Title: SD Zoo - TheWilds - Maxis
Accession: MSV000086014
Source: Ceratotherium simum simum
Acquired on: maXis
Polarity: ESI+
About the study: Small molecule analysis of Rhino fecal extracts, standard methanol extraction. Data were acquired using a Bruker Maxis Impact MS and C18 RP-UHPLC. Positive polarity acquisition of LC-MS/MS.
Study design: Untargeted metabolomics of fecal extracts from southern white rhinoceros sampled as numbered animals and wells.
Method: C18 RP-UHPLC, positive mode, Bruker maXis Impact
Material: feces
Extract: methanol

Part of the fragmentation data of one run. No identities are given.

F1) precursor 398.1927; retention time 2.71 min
[110.0701]=9  [173.0722]=6  [239.0520]=5  [255.0915]=5  [262.0399]=7  [265.0613]=5  [316.1668]=16  [317.1496]=7  [334.1770]=37  [335.1755]=7  [352.1888]=100  [353.1929]=26  [381.1460]=5  [398.1935]=53

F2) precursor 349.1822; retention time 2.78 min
[123.0792]=4  [130.0653]=5  [131.0006]=5  [171.0883]=5  [180.0750]=4  [197.0792]=5  [208.0695]=7  [231.1153]=9  [245.0886]=5  [254.0816]=11  [258.1104]=5  [311.1023]=4  [331.1255]=4  [349.1814]=100

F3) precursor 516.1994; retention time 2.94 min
[110.0737]=5  [148.0744]=5  [156.0787]=12  [166.0506]=5  [295.1086]=10  [298.0985]=4  [313.0791]=5  [313.1178]=100  [314.1176]=14  [315.1325]=5  [339.0951]=10  [340.1025]=8  [342.0914]=5  [514.2718]=9

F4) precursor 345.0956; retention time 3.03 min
[123.0430]=5  [144.0568]=7  [178.0479]=7  [211.0723]=9  [219.0811]=8  [235.0742]=7  [237.0939]=7  [253.0875]=13  [263.0701]=100  [264.0752]=17  [265.0755]=7  [279.0660]=7  [281.0795]=27  [291.0621]=11

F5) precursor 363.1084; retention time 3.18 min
[215.0722]=7  [243.0658]=74  [244.0702]=12  [257.0803]=6  [267.0665]=3  [285.0759]=100  [286.0795]=20  [327.0896]=3  [344.1724]=6

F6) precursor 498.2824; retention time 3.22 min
[95.0602]=5  [110.0725]=12  [136.0580]=6  [156.0790]=11  [251.1257]=6  [269.0980]=5  [372.0742]=5  [435.2656]=5  [452.2732]=17  [453.2800]=9  [454.2748]=8  [480.2747]=4  [495.2399]=9  [498.2791]=100

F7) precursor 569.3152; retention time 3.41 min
[108.0515]=5  [123.0457]=8  [251.0917]=7  [281.0912]=7  [301.1263]=6  [328.0992]=6  [567.1583]=6  [567.2353]=5  [569.3159]=100

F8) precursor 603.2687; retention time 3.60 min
[227.0592]=19  [245.0696]=35  [246.0722]=4  [263.0800]=53  [264.0835]=5  [281.0907]=4  [415.1638]=100  [416.1663]=21  [417.1706]=4  [433.1737]=5

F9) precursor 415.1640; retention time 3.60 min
[189.0428]=5  [209.0489]=18  [227.0591]=59  [228.0630]=5  [245.0697]=100  [246.0748]=12  [263.0797]=82  [264.0827]=7  [281.0911]=4  [415.1615]=4

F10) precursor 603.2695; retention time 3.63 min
[152.0347]=7  [211.0958]=6  [227.0590]=39  [245.0707]=44  [263.0782]=77  [264.0851]=10  [281.0876]=9  [281.1243]=6  [329.1580]=7  [415.1632]=100  [416.1650]=18  [417.1783]=11  [419.1723]=9  [433.1827]=9

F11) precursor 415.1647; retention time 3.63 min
[121.0629]=5  [137.0583]=5  [209.0491]=15  [227.0605]=66  [228.0618]=9  [245.0687]=100  [246.0739]=13  [263.0810]=69  [264.0814]=9  [281.0867]=12  [321.1313]=5  [343.0905]=7  [412.2388]=7  [413.2496]=11

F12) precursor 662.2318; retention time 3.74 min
[267.1021]=21  [268.1038]=3  [295.0964]=100  [296.1000]=19  [297.1031]=3  [313.1069]=10

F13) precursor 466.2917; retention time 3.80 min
[95.0600]=5  [110.0717]=54  [125.0947]=5  [131.0007]=7  [133.0664]=5  [156.0760]=100  [157.0805]=11  [235.1292]=5  [295.1477]=5  [371.0942]=5  [420.2875]=9  [421.2876]=7  [464.2708]=14  [466.2901]=54

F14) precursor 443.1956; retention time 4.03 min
[160.0975]=15  [203.0596]=7  [223.0661]=14  [241.0737]=49  [242.0763]=8  [255.1154]=7  [259.0852]=90  [260.0856]=11  [277.0952]=100  [278.0985]=17  [295.1089]=8  [302.1964]=12  [315.1366]=8  [443.1982]=12

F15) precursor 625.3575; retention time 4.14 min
[468.2495]=8  [477.9889]=5  [540.0076]=13  [558.0150]=4  [593.3318]=5  [622.0292]=100  [623.0319]=25

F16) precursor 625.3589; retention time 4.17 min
[393.9703]=3  [468.2507]=4  [475.9939]=3  [477.9896]=6  [540.0069]=10  [558.0144]=4  [593.3324]=3  [622.0287]=100  [623.0316]=24

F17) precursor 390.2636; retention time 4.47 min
[79.0552]=3  [83.0460]=3  [101.0605]=6  [106.0627]=4  [136.0944]=2  [175.1133]=3  [214.1625]=2  [241.1597]=3  [272.2021]=30  [273.2032]=10  [290.2085]=22  [291.2175]=5  [292.2295]=4  [390.2635]=100

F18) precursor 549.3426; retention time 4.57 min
[299.1768]=47  [300.1833]=100  [301.1865]=18  [424.2606]=12  [425.2658]=16  [426.2723]=5  [549.3447]=26

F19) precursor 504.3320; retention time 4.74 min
[149.1318]=2  [231.1584]=2  [275.1225]=13  [291.1383]=2  [293.1332]=2  [305.1277]=2  [309.1235]=2  [368.2582]=2  [386.2701]=7  [387.2755]=2  [404.2790]=6  [467.2594]=7  [468.2646]=2  [504.3313]=100

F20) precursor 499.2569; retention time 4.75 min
[251.0934]=5  [269.1071]=36  [270.1105]=6  [287.1163]=58  [288.1190]=10  [305.1271]=100  [306.1309]=12  [323.1369]=11  [499.2594]=10

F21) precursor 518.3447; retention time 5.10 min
[123.0402]=6  [123.0793]=9  [135.0758]=8  [137.0578]=11  [175.1113]=7  [177.1254]=6  [181.0835]=6  [195.1016]=7  [247.0871]=7  [500.3366]=36  [501.3376]=14  [502.3528]=6  [515.3276]=8  [518.3511]=100

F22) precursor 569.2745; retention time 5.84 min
[123.0382]=9  [133.1003]=6  [135.1170]=5  [137.0589]=11  [179.0667]=7  [181.0815]=9  [188.0931]=5  [273.1497]=5  [309.1302]=7  [377.0538]=6  [507.2178]=5  [567.2618]=9  [567.3320]=6  [569.2759]=100

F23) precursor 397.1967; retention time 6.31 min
[123.0400]=8  [147.1168]=4  [181.0823]=5  [195.1024]=6  [237.1090]=9  [245.1545]=5  [279.1695]=4  [311.1858]=4  [379.3109]=5  [397.1991]=100

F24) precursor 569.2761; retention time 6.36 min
[97.0621]=5  [123.0436]=8  [135.1158]=5  [181.0815]=7  [193.0832]=8  [309.1305]=6  [311.1476]=6  [449.1788]=5  [482.2201]=5  [539.2805]=7  [551.2674]=15  [553.2701]=8  [567.3538]=6  [569.2755]=100

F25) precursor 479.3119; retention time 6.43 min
[121.0617]=6  [123.0404]=6  [139.0083]=5  [169.0846]=5  [171.0366]=8  [175.1487]=6  [176.9895]=7  [181.0823]=8  [193.0831]=7  [197.0823]=6  [221.1519]=6  [237.1111]=9  [477.2566]=11  [479.3148]=100

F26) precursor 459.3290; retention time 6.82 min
[121.0608]=4  [123.0420]=6  [149.1270]=4  [457.3283]=100  [459.3294]=98

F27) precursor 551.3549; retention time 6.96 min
[121.0620]=2  [123.0418]=5  [144.0663]=2  [197.0804]=4  [199.0940]=2  [208.0705]=2  [251.1278]=3  [307.1135]=2  [479.2838]=2  [522.2245]=8  [523.2266]=2  [523.2719]=4  [549.2859]=3  [551.3567]=100

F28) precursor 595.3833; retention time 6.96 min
[123.0403]=5  [137.0581]=4  [181.0807]=2  [195.0979]=2  [209.0784]=3  [223.0936]=3  [293.1383]=2  [295.1468]=2  [342.2030]=2  [365.1919]=3  [565.2387]=3  [566.2408]=2  [593.3101]=2  [595.3838]=100

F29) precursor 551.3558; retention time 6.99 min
[123.0406]=10  [137.0559]=5  [144.0672]=5  [181.0835]=5  [197.0753]=4  [221.1166]=5  [249.1079]=7  [280.1195]=4  [293.1398]=4  [323.1510]=4  [465.2444]=4  [523.2373]=7  [549.3636]=7  [551.3578]=100

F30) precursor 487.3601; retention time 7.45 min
[123.0779]=3  [133.1004]=11  [134.1086]=4  [137.0953]=3  [149.0554]=3  [149.0940]=4  [171.1034]=5  [181.0777]=4  [209.0780]=6  [223.0975]=3  [239.0950]=3  [239.1269]=4  [487.3599]=100

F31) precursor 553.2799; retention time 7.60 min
[123.0406]=5  [163.0737]=7  [181.0838]=4  [452.2460]=5  [465.2400]=4  [478.2335]=8  [479.2375]=5  [524.2789]=3  [533.2604]=4  [535.2670]=12  [536.2729]=8  [551.2636]=47  [551.3716]=6  [553.2797]=100

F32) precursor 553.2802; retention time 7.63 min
[123.0418]=13  [137.0568]=5  [193.0819]=5  [197.0771]=9  [235.1279]=6  [237.1123]=7  [267.1214]=5  [279.1209]=5  [478.2271]=5  [535.2793]=18  [536.2661]=7  [551.2726]=21  [551.3572]=5  [553.2822]=100

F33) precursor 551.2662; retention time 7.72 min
[123.0404]=12  [181.0813]=13  [237.1093]=6  [251.1222]=5  [293.1396]=6  [295.1474]=7  [491.2557]=6  [495.2755]=8  [523.2703]=20  [524.2706]=7  [549.2399]=6  [549.3596]=4  [551.2656]=100

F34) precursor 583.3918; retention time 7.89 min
[179.0651]=6  [181.0837]=8  [195.0947]=4  [197.0802]=4  [198.0817]=3  [209.0731]=4  [211.0920]=4  [223.0916]=4  [237.1109]=7  [251.1265]=4  [295.1501]=4  [325.1673]=5  [341.1503]=3  [583.3908]=100

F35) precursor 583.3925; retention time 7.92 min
[113.0608]=4  [123.0408]=14  [177.0917]=5  [181.0544]=4  [181.0834]=7  [209.0776]=10  [221.1125]=6  [237.1035]=4  [283.1133]=7  [293.1376]=4  [295.1518]=6  [311.1412]=5  [581.3663]=8  [583.3944]=100

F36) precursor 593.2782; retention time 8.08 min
[123.0433]=4  [163.0723]=3  [181.0841]=3  [223.0962]=3  [253.1065]=3  [293.1332]=3  [295.1508]=3  [305.1344]=3  [505.2327]=3  [533.2550]=15  [534.2639]=7  [535.2786]=3  [591.3932]=3  [593.2758]=100

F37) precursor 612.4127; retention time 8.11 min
[123.0417]=9  [137.0587]=13  [181.0851]=5  [193.0819]=7  [195.0971]=5  [237.1080]=13  [253.1055]=6  [267.1203]=5  [309.1307]=8  [311.1438]=11  [367.1688]=5  [539.2469]=7  [609.2724]=5  [612.4143]=100

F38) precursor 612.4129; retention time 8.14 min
[121.0629]=7  [123.0399]=7  [137.0585]=9  [175.0337]=6  [177.0879]=8  [181.0850]=7  [193.0827]=7  [223.0984]=8  [253.1088]=12  [295.1540]=12  [313.1624]=8  [351.1778]=7  [551.2706]=8  [612.4131]=100

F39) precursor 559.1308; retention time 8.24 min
[123.0422]=30  [137.0560]=8  [181.0832]=15  [195.0994]=10  [197.0776]=11  [235.1329]=5  [237.1110]=13  [239.1182]=5  [255.1192]=8  [271.1160]=6  [277.1464]=5  [309.1703]=5  [557.4138]=9  [559.1322]=100

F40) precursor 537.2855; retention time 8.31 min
[123.0408]=6  [235.1288]=3  [237.1076]=3  [285.0087]=3  [295.1524]=2  [307.1647]=2  [437.2729]=5  [449.2330]=4  [465.2875]=2  [508.2607]=4  [509.2956]=8  [510.2965]=5  [535.2728]=17  [537.2870]=100

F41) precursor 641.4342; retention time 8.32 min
[123.0413]=13  [137.0590]=18  [179.0666]=11  [184.8904]=9  [195.1004]=8  [197.0821]=11  [209.0787]=8  [235.1286]=8  [237.1101]=12  [295.1503]=18  [309.1269]=8  [381.1859]=8  [639.3491]=8  [641.4362]=100

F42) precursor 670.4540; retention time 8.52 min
[123.0417]=23  [137.0571]=12  [165.0513]=10  [181.0821]=12  [195.0984]=8  [197.0774]=12  [209.0807]=17  [237.1094]=15  [251.1252]=9  [255.1199]=11  [295.1518]=10  [349.1960]=10  [367.1736]=8  [670.4553]=100

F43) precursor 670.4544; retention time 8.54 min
[123.0422]=8  [177.0864]=8  [193.0868]=9  [195.0979]=12  [197.0777]=8  [221.1127]=8  [223.0940]=9  [237.1123]=14  [253.1409]=9  [295.1496]=10  [329.1610]=12  [367.1714]=8  [369.1939]=10  [670.4552]=100

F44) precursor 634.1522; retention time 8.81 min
[123.0418]=9  [123.0811]=5  [137.0574]=4  [181.0829]=6  [197.0820]=7  [211.0933]=5  [237.1115]=6  [253.1382]=5  [255.1176]=7  [271.1141]=5  [327.1476]=7  [329.1548]=9  [631.4467]=5  [634.1492]=100

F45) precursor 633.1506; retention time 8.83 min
[123.0417]=15  [137.0589]=7  [181.0817]=9  [184.8902]=4  [195.0997]=8  [211.0963]=5  [221.1149]=4  [223.0955]=4  [237.1116]=4  [255.1202]=6  [329.1559]=12  [357.0667]=4  [631.3411]=5  [633.1490]=100

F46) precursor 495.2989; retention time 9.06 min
[121.0610]=6  [123.0403]=11  [123.0816]=5  [137.0555]=4  [179.1039]=5  [181.0872]=6  [195.1021]=6  [223.0956]=5  [235.1296]=5  [237.1102]=10  [251.1282]=7  [253.1390]=5  [295.1531]=8  [495.2977]=100

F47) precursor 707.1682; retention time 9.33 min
[123.0429]=7  [137.0575]=5  [193.0887]=3  [195.0990]=4  [197.0766]=4  [209.0773]=3  [223.0927]=4  [226.9483]=3  [251.1251]=3  [255.1214]=5  [291.1562]=3  [329.1568]=6  [399.1998]=3  [707.1688]=100

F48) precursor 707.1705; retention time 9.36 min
[123.0415]=8  [137.0572]=15  [179.0690]=8  [181.0832]=7  [197.0790]=13  [211.0903]=7  [237.1092]=9  [255.1165]=8  [271.1088]=7  [295.1170]=8  [295.1503]=9  [329.1619]=8  [353.1588]=8  [707.1677]=100

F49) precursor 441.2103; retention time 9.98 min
[121.0622]=29  [123.0413]=74  [137.0563]=39  [177.0888]=36  [179.0667]=30  [181.0835]=58  [193.0827]=41  [195.0986]=32  [197.0788]=33  [209.0787]=31  [237.1093]=100  [251.1250]=49  [295.1498]=36  [439.2284]=28

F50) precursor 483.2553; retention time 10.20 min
[123.0419]=94  [177.0888]=26  [179.0684]=42  [181.0837]=72  [195.0985]=52  [223.0945]=42  [235.1318]=42  [237.1090]=100  [251.1233]=30  [255.1177]=25  [295.1520]=68  [353.1918]=40  [481.2424]=38  [483.2518]=49

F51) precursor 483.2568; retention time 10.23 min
[123.0423]=92  [137.0568]=29  [179.0685]=36  [181.0825]=46  [193.0828]=30  [195.0983]=41  [209.0784]=44  [223.0944]=36  [235.1308]=40  [237.1100]=100  [251.1259]=26  [295.1501]=78  [351.1769]=24  [483.2560]=35

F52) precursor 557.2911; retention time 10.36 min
[123.0412]=100  [137.0573]=23  [179.0683]=22  [181.0834]=50  [195.0985]=34  [197.0774]=36  [209.0777]=25  [223.0932]=24  [237.1089]=50  [255.1219]=26  [295.1507]=50  [311.1464]=22  [555.2864]=22  [557.2965]=31

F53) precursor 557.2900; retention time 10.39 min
[123.0418]=100  [179.0688]=37  [181.0840]=68  [193.0816]=37  [195.0990]=51  [197.0789]=36  [209.0779]=36  [223.0922]=31  [235.1302]=43  [237.1088]=89  [251.1242]=34  [255.1179]=41  [295.1500]=40  [557.2891]=30

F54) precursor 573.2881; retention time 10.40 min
[123.0419]=100  [137.0574]=39  [179.0685]=29  [181.0832]=63  [193.0834]=30  [197.0787]=44  [209.0801]=34  [237.1098]=62  [255.1190]=39  [295.1499]=32  [311.1457]=30  [329.1558]=28  [571.3135]=31  [573.2961]=28

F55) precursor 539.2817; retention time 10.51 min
[123.0411]=66  [181.0844]=65  [193.0789]=28  [195.0976]=48  [209.0784]=28  [223.0932]=35  [235.1306]=27  [237.1094]=100  [279.1218]=28  [295.1499]=60  [311.1450]=29  [351.1778]=30  [353.1948]=44  [537.2578]=34

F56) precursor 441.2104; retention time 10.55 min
[123.0418]=100  [137.0574]=42  [177.0900]=23  [179.0670]=35  [181.0840]=46  [193.0830]=31  [197.0785]=34  [209.0786]=31  [237.1103]=67  [251.1262]=57  [255.1184]=50  [295.1508]=25  [311.1465]=22  [439.2235]=23

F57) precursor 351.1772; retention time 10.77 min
[123.0431]=25  [163.0722]=17  [179.0668]=30  [223.0926]=19  [235.0931]=79  [237.1067]=30  [291.1237]=17  [291.1549]=20  [293.1366]=100  [294.1383]=18  [295.1494]=23  [349.1628]=24  [349.1878]=25  [351.1794]=58

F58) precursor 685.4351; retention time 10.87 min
[123.0415]=6  [137.0572]=5  [181.0825]=5  [193.0839]=4  [195.0970]=3  [197.0781]=4  [209.0761]=3  [237.1101]=4  [255.1211]=4  [295.1554]=4  [325.1632]=4  [329.1574]=4  [381.1881]=4  [685.4357]=100

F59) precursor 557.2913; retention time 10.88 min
[123.0414]=94  [137.0577]=49  [158.9649]=39  [181.0828]=90  [195.0992]=58  [197.0768]=53  [226.9496]=29  [235.1279]=26  [237.1100]=100  [255.1196]=54  [295.1530]=56  [311.1476]=31  [367.2054]=28  [557.2921]=30

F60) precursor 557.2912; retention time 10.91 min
[123.0420]=100  [137.0566]=40  [158.9639]=33  [181.0837]=86  [195.0995]=81  [197.0784]=53  [226.9498]=49  [237.1099]=74  [251.1248]=43  [255.1210]=39  [267.1210]=38  [295.1152]=36  [295.1524]=70  [557.2964]=37

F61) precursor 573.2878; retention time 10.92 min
[123.0417]=100  [137.0583]=34  [181.0837]=50  [193.0822]=30  [195.0986]=53  [197.0788]=45  [209.0771]=34  [237.1082]=71  [255.1210]=37  [269.1341]=31  [295.1517]=38  [311.1442]=31  [313.1605]=29  [329.1550]=39

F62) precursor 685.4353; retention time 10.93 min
[123.0412]=3  [137.0573]=2  [181.0833]=2  [197.0761]=2  [209.0797]=1  [237.1089]=2  [295.1528]=1  [323.1461]=1  [325.1625]=1  [329.1569]=2  [369.1870]=2  [381.1867]=2  [385.1810]=2  [685.4349]=100

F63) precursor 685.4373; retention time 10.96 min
[123.0414]=3  [137.0578]=3  [181.0826]=2  [195.0998]=2  [209.0795]=2  [237.1107]=3  [255.1188]=2  [295.1507]=2  [323.1471]=1  [325.1620]=2  [329.1595]=2  [381.1948]=1  [385.1851]=1  [685.4359]=100

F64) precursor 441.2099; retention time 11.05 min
[123.0408]=100  [137.0567]=30  [179.0683]=29  [181.0834]=58  [183.0617]=28  [193.0849]=38  [197.0777]=22  [209.0775]=52  [237.1094]=68  [251.1272]=33  [255.1193]=43  [267.1205]=25  [295.1523]=27  [439.2271]=22

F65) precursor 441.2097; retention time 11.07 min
[123.0414]=100  [179.0686]=28  [181.0839]=52  [193.0821]=35  [195.1007]=35  [197.0789]=33  [209.0776]=36  [237.1104]=96  [251.1259]=56  [255.1212]=37  [267.1197]=38  [295.1520]=39  [311.1441]=28  [439.2267]=37

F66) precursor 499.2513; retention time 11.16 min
[90.9775]=37  [123.0418]=91  [158.9637]=58  [179.0662]=38  [181.0845]=93  [193.0830]=39  [195.1004]=53  [197.0794]=35  [223.0936]=37  [226.9515]=42  [235.1329]=36  [237.1104]=100  [251.1270]=39  [255.1222]=41

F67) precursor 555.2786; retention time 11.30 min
[90.9767]=37  [123.0415]=100  [137.0580]=56  [181.0836]=95  [195.0997]=49  [197.0760]=45  [209.0794]=42  [216.9211]=36  [237.1081]=76  [251.1245]=39  [295.1517]=69  [311.1455]=48  [553.2898]=46  [555.2766]=42

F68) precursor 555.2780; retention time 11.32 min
[123.0420]=81  [137.0578]=57  [177.0892]=33  [179.0673]=40  [181.0827]=92  [193.0837]=49  [195.0990]=67  [197.0792]=52  [209.0781]=51  [226.9505]=37  [235.1320]=35  [237.1110]=100  [295.1515]=66  [311.1475]=35

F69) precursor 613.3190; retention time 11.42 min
[123.0413]=100  [137.0568]=74  [179.0683]=58  [181.0833]=89  [195.1004]=47  [197.0792]=48  [209.0784]=58  [237.1105]=75  [251.1265]=60  [255.1212]=49  [295.1518]=65  [311.1473]=53  [325.1613]=51  [329.1586]=55

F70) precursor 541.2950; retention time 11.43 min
[123.0417]=100  [137.0564]=40  [179.0679]=36  [181.0827]=86  [193.0835]=39  [195.0983]=50  [209.0793]=30  [223.0933]=30  [235.1316]=38  [237.1105]=77  [295.1497]=61  [353.1958]=31  [539.2817]=35  [541.3023]=33

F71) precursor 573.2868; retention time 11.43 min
[123.0411]=100  [137.0578]=43  [179.0681]=27  [181.0836]=72  [193.0837]=30  [195.0983]=56  [197.0779]=51  [209.0795]=39  [211.0910]=26  [237.1096]=69  [295.1507]=38  [313.1616]=29  [329.1555]=53  [573.2866]=31

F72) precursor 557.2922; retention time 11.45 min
[123.0412]=95  [137.0575]=52  [158.9647]=36  [179.0677]=46  [181.0830]=100  [193.0827]=42  [195.0984]=80  [197.0772]=50  [237.1095]=88  [239.1244]=37  [251.1254]=37  [295.1522]=69  [311.1460]=41  [557.2928]=42

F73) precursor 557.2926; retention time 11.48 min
[123.0416]=100  [137.0568]=50  [179.0671]=31  [181.0834]=64  [193.0833]=33  [195.0994]=54  [197.0802]=38  [223.0943]=33  [237.1093]=86  [251.1250]=41  [295.1508]=63  [309.1287]=29  [309.1672]=29  [311.1464]=44

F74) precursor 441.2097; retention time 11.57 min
[123.0419]=100  [137.0579]=28  [179.0689]=33  [181.0819]=43  [193.0834]=47  [195.1001]=36  [197.0783]=25  [209.0782]=34  [235.1309]=22  [237.1094]=82  [251.1246]=31  [255.1205]=47  [311.1469]=30  [439.2290]=25

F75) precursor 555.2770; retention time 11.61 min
[123.0422]=94  [137.0575]=50  [179.0686]=51  [181.0838]=98  [193.0820]=32  [195.0990]=58  [209.0789]=48  [223.0943]=39  [226.9507]=30  [237.1092]=100  [251.1268]=47  [295.1517]=72  [311.1465]=38  [553.2972]=34
